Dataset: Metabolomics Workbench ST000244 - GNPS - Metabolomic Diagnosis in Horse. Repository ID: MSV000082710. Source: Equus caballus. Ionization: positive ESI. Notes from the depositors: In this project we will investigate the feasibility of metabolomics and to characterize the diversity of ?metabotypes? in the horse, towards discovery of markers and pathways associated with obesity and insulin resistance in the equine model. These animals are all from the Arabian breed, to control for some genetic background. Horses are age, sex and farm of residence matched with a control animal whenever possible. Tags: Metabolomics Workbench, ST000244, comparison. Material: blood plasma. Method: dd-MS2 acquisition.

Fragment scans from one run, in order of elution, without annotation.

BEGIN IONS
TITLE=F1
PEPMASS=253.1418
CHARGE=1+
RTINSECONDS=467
253.1402 100
136.0763 11
230.9581 9
83.0224 8
208.0984 6
121.1030 6
81.0707 6
141.9428 5
180.1114 5
109.8681 5
END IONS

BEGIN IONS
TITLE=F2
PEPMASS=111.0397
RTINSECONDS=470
87.0048 100
96.0100 28
56.9658 21
88.0239 16
97.0102 11
88.0049 9
79.0186 9
72.9380 7
86.0187 5
97.0292 3
77.0136 2
77.9999 2
106.0153 1
98.0085 1
75.1009 1
85.9684 1
90.9485 1
93.0048 1
END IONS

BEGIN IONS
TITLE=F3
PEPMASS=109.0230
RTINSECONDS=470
87.0048 100
96.0100 30
86.0072 9
72.9379 4
77.9994 3
95.0124 3
90.9484 2
105.0153 1
END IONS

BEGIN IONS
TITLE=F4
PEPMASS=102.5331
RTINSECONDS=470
56.9658 100
88.0240 37
79.0187 21
61.0405 5
97.0291 4
END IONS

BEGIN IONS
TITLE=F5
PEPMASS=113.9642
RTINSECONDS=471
71.0300 100
80.0352 49
69.0708 36
72.9380 10
91.0582 7
90.9485 6
62.0246 4
100.0251 3
73.0477 2
86.0972 2
58.0297 2
108.9590 2
67.0551 2
91.0018 1
68.0504 1
END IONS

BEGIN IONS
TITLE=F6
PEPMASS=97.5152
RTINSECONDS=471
56.9657 100
87.0048 61
56.0505 37
96.0101 24
72.9378 9
90.9483 5
52.9744 4
END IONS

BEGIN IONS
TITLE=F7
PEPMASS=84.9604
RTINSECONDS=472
56.0504 100
56.9657 96
84.9605 53
57.0458 10
END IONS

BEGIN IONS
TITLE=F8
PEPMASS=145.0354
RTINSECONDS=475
122.0197 100
121.9666 78
62.9300 16
105.0340 11
97.0082 9
84.9605 7
90.0204 6
95.0501 4
85.0404 4
145.0360 2
103.9559 2
118.0658 2
81.0345 1
88.0400 1
59.0612 1
104.0091 1
99.0449 1
END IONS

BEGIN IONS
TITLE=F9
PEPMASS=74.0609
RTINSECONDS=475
74.0609 100
56.0505 46
57.0344 9
58.0296 3
52.7116 1
END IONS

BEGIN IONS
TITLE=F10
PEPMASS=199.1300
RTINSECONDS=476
199.1311 100
138.0665 66
105.0341 47
146.9616 36
128.9513 32
153.9563 14
154.0005 12
135.9458 12
172.0109 11
139.0697 10
114.9723 10
55.9353 7
125.9615 7
158.9620 6
110.0721 6
106.0375 4
153.1395 4
88.9689 3
176.9708 3
95.0500 3
60.9585 3
74.0973 2
192.0334 2
137.9777 1
END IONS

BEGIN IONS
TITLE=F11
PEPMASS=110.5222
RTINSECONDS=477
87.0048 100
96.0100 32
88.0238 10
56.9658 10
97.0100 6
72.9379 5
77.9994 4
88.0050 4
79.0186 2
90.9487 1
END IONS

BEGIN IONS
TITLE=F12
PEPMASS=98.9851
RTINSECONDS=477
57.0457 100
98.9848 97
56.9658 32
87.0047 12
88.0239 7
58.0297 4
83.0135 2
END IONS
